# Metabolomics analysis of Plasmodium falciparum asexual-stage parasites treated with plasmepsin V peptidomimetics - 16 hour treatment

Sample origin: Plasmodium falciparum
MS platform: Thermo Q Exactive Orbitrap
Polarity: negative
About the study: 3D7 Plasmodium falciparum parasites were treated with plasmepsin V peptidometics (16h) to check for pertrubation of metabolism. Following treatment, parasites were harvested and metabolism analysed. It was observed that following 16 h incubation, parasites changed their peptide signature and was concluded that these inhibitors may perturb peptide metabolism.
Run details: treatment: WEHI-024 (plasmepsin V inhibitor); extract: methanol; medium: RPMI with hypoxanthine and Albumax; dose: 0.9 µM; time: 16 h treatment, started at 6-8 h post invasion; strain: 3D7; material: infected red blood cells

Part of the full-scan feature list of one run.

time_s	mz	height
836	210.932	9.9e4
836	145.051	9.3e4
836	244.787	8.9e4
836	336.691	8.8e4
836	350.984	8.1e4
836	262.759	6.5e4
836	468.583	5.3e4
837	199.805	2.1e5
837	160.842	1.9e5
837	162.839	1.7e5
837	186.829	1.3e5
837	475.924	1.1e5
837	420.110	1.0e5
837	650.139	1.0e5
838	136.892	2.2e5
838	136.863	1.5e5
838	96.960	1.2e5
838	89.024	1.0e5
838	99.970	9.2e4
838	249.109	8.7e4
838	331.150	8.0e4
838	349.072	7.8e4
838	96.965	6.5e4
838	641.761	5.4e4
839	171.832	2.2e5
839	329.153	2.0e5
839	403.989	1.2e5
839	410.124	1.1e5
839	323.039	1.0e5
839	565.831	9.6e4
840	491.897	2.1e5
840	567.828	1.3e5
840	96.976	9.3e4
840	92.933	7.9e4
840	549.856	7.6e4
840	939.645	6.4e4
840	625.787	5.9e4
841	167.837	2.6e5
841	401.991	2.3e5
841	493.895	2.2e5
841	97.973	1.6e5
841	175.061	1.4e5
841	209.067	1.3e5
841	477.921	1.2e5
841	455.939	1.2e5
841	195.081	1.2e5
841	193.035	1.1e5
841	371.219	8.5e4
841	215.068	8.4e4
841	419.116	7.2e4
842	347.075	2.1e5
842	551.852	1.1e5
842	315.902	1.1e5
842	495.892	7.8e4
843	264.138	1.4e5
843	195.032	1.4e5
843	221.067	6.7e4
844	306.009	2.9e5
844	306.029	2.8e5
844	168.036	2.2e5
844	90.936	2.2e5
844	149.046	1.9e5
844	453.942	1.1e5
844	195.027	9.2e4
844	313.904	8.5e4
844	569.826	7.8e4
845	689.074	2.0e5
845	342.053	2.0e5
845	218.067	1.3e5
845	551.032	1.1e5
845	585.012	8.8e4
845	435.136	8.1e4
845	176.826	7.4e4
845	673.099	4.7e4
846	136.923	1.5e5
846	143.046	1.5e5
846	199.170	9.7e4
846	635.144	8.0e4
846	513.075	7.6e4
846	533.060	7.2e4
847	153.037	2.2e5
847	511.079	1.5e5
847	364.035	1.1e5
847	210.089	1.1e5
847	597.387	9.0e4
847	129.019	7.5e4
847	146.052	4.8e4
848	288.066	2.1e5
848	297.108	1.2e5
848	191.056	1.1e5
848	782.188	9.6e4
848	371.041	8.2e4
848	177.034	7.7e4
848	820.143	7.0e4
849	254.078	1.7e5
849	487.233	9.4e4
849	87.056	7.5e4
849	642.149	5.1e4
849	153.533	1.1e5
849	190.039	9.8e4
849	279.925	8.5e4
849	568.217	8.4e4
850	306.134	2.9e5
850	491.309	2.0e5
850	188.057	1.3e5
850	277.928	8.6e4
851	306.106	2.5e5
851	549.034	1.7e5
851	188.021	8.5e4
851	135.541	7.3e4
852	475.102	1.5e5
852	152.044	9.5e4
852	219.979	7.7e4
852	347.033	5.6e4
853	205.992	2.0e5
853	606.173	6.8e4
853	112.052	6.8e4
853	326.109	6.2e4
853	115.077	5.4e4
854	241.950	1.1e5
854	489.143	8.0e4
855	362.103	6.8e4
855	227.994	6.5e4
855	243.948	6.3e4
855	586.992	6.2e4
855	112.986	5.6e4
856	250.093	2.0e5
856	513.057	1.2e5
856	228.848	6.1e4
856	309.132	5.8e4
856	373.019	5.8e4
856	341.907	4.8e4
857	267.974	2.0e5
857	310.126	1.9e5
857	381.990	1.8e5
857	313.129	1.3e5
857	287.077	9.6e4
857	394.147	7.1e4
857	257.935	4.9e4
857	443.989	4.8e4
858	223.985	2.1e5
858	315.071	1.1e5
858	186.029	9.9e4
858	367.931	9.8e4
858	323.088	9.7e4
858	337.043	7.9e4
858	122.985	6.2e4
858	90.971	4.7e4
858	536.956	4.6e4
858	272.838	4.6e4
859	329.975	6.3e4
859	225.062	5.6e4
859	254.018	5.2e4
859	311.077	4.8e4
859	239.140	4.7e4
859	383.986	4.6e4
860	101.024	7.6e4
860	155.059	7.1e4
860	152.012	6.2e4
860	358.136	5.4e4
860	284.268	5.2e4
861	305.930	1.1e5
861	353.027	1.1e5
861	218.007	1.1e5
861	181.072	7.3e4
861	467.887	6.9e4
861	168.067	6.2e4
861	174.017	5.4e4
862	192.018	2.8e5
862	123.902	1.9e5
862	200.942	6.0e4
862	381.970	5.8e4
863	125.900	1.3e5
863	570.388	9.5e4
863	196.926	9.1e4
863	282.015	8.4e4
863	154.087	5.3e4
863	390.984	5.2e4
864	100.986	1.3e5
864	246.062	1.1e5
864	142.917	7.7e4
864	536.730	7.6e4
864	276.854	6.5e4
864	367.068	6.2e4
864	320.844	5.9e4
864	329.931	5.1e4
864	116.945	4.7e4
865	759.425	9.2e4
865	358.799	6.2e4
865	247.985	6.1e4
865	261.073	1.5e5
865	468.129	6.9e4
865	144.976	6.8e4
866	110.985	2.0e5
866	140.919	7.9e4
866	474.730	6.3e4
867	757.426	8.9e4
867	512.685	5.2e4
868	305.941	1.2e5
868	233.103	5.1e4
869	304.115	1.9e5
869	534.256	1.5e5
869	521.826	1.1e5
869	223.994	1.0e5
869	606.399	5.6e4
869	169.098	5.5e4
869	746.792	5.2e4
869	248.097	4.9e4
869	523.825	4.7e4
869	422.874	4.6e4
870	146.069	2.6e5
870	125.018	1.6e5
870	146.030	1.6e5
870	508.922	8.9e4
870	682.794	8.2e4
870	237.124	7.8e4
870	339.072	5.4e4
871	644.836	1.1e5
871	729.889	7.8e4
871	606.880	6.9e4
871	443.852	6.3e4
871	600.846	5.7e4
871	597.739	5.1e4
872	459.826	2.3e5
872	168.028	2.3e5
872	146.024	2.3e5
872	544.878	1.7e5
872	146.072	1.3e5
872	101.024	7.9e4
872	744.791	6.5e4
872	630.937	6.5e4
872	546.877	6.5e4
872	621.785	6.4e4
872	814.943	5.0e4
872	561.782	4.6e4
873	321.131	2.5e5
873	326.110	2.2e5
873	506.922	1.9e5
873	515.793	6.8e4
873	776.986	6.4e4
873	556.019	6.0e4
873	631.931	5.7e4
873	491.085	5.4e4
873	405.896	5.0e4
873	529.041	4.6e4
874	554.020	1.9e5
874	377.880	1.7e5
874	516.063	1.4e5
874	824.560	1.3e5
874	423.869	1.1e5
874	386.130	1.1e5
874	559.783	1.0e5
874	383.914	9.1e4
874	390.993	7.4e4
874	353.037	6.9e4
874	646.835	6.8e4
874	285.049	6.7e4
874	171.139	6.0e4
875	166.023	1.8e5
875	228.081	1.6e5
875	408.964	1.4e5
875	462.933	8.9e4
875	461.824	7.6e4
875	227.202	5.7e4
875	315.082	4.6e4
876	147.043	2.1e5
876	591.976	1.7e5
876	629.933	1.4e5
876	364.065	1.3e5
876	739.030	8.2e4
876	379.879	7.0e4
876	202.004	4.7e4
877	241.966	1.6e5
877	294.179	4.7e4
878	211.002	2.2e5
878	193.035	1.2e5
878	129.019	7.0e4
878	256.236	6.6e4
878	402.022	5.1e4
878	661.738	5.0e4
879	590.992	8.3e4
879	553.036	6.8e4
879	158.970	6.3e4
879	659.740	5.7e4
879	515.080	5.0e4
879	156.991	5.0e4
879	269.088	4.6e4
880	740.502	2.8e5
880	119.035	1.2e5
880	300.049	1.2e5
881	161.046	1.8e5
881	505.939	1.0e5
881	543.895	6.2e4
882	405.982	2.2e5
882	89.024	2.1e5
882	145.086	8.7e4
882	407.981	5.9e4
883	605.896	6.3e4
884	113.024	1.5e5
884	145.043	1.5e5
884	101.024	1.1e5
884	217.012	5.8e4
884	145.074	1.9e5
884	823.568	1.6e5
884	143.035	1.1e5
884	125.036	8.8e4
884	304.956	8.6e4
884	280.995	6.0e4
884	444.931	5.4e4
885	145.053	1.9e5
885	385.147	1.9e5
885	227.008	9.9e4
885	522.841	7.2e4
886	167.044	1.2e5
886	504.955	1.1e5
886	291.131	9.4e4
886	566.957	8.1e4
886	582.843	8.0e4
886	558.799	7.9e4
886	514.808	5.4e4
886	666.913	4.8e4
887	404.999	2.2e5
887	382.931	2.1e5
887	422.884	1.2e5
887	741.503	8.6e4
887	193.065	7.9e4
887	460.841	6.2e4
887	223.010	6.2e4
887	658.756	6.1e4
887	720.757	5.7e4
887	820.713	5.4e4
887	643.854	4.9e4
888	458.842	1.5e5
888	598.402	1.3e5
888	482.887	1.1e5
888	722.756	6.4e4
888	384.929	5.4e4
888	704.869	5.1e4
889	145.081	2.4e5
889	145.039	1.7e5
889	145.046	1.0e5
889	109.041	9.1e4
889	116.972	8.4e4
889	131.035	8.3e4
889	116.951	7.6e4
889	604.911	6.6e4
890	520.842	1.6e5
890	376.896	1.2e5
890	354.011	1.2e5
890	620.800	9.2e4
890	391.967	8.7e4
890	491.923	5.8e4
891	316.055	1.3e5
891	596.754	6.5e4
892	758.715	4.8e4
893	134.035	8.5e4
894	170.990	8.2e4
894	132.038	7.2e4
894	487.100	7.2e4
894	116.943	6.9e4
894	132.041	6.6e4
894	303.024	5.5e4
894	90.971	4.8e4
895	132.013	7.7e4
895	154.012	4.7e4
896	115.004	1.4e5
896	363.865	9.2e4
896	467.014	7.5e4
896	584.366	6.2e4
896	645.724	5.4e4
896	160.975	5.1e4
896	333.178	5.0e4
897	208.962	2.0e5
897	407.855	2.0e5
897	88.040	1.7e5
897	445.810	1.7e5
897	231.987	1.6e5
897	171.984	1.3e5
897	607.768	5.5e4
897	378.936	5.2e4
897	305.028	5.0e4
898	269.943	2.5e5
898	507.810	9.2e4
898	545.766	9.1e4
898	447.809	6.4e4
898	501.777	5.4e4
898	583.724	5.1e4
899	371.989	8.3e4
899	745.681	7.0e4
899	547.765	6.3e4
899	409.853	5.5e4
902	334.034	2.7e5
902	290.044	1.2e5
902	200.942	6.7e4
902	116.967	5.9e4
903	243.099	1.0e5
903	160.968	4.7e4
904	255.072	2.3e5
904	116.968	8.2e4
905	308.913	9.8e4
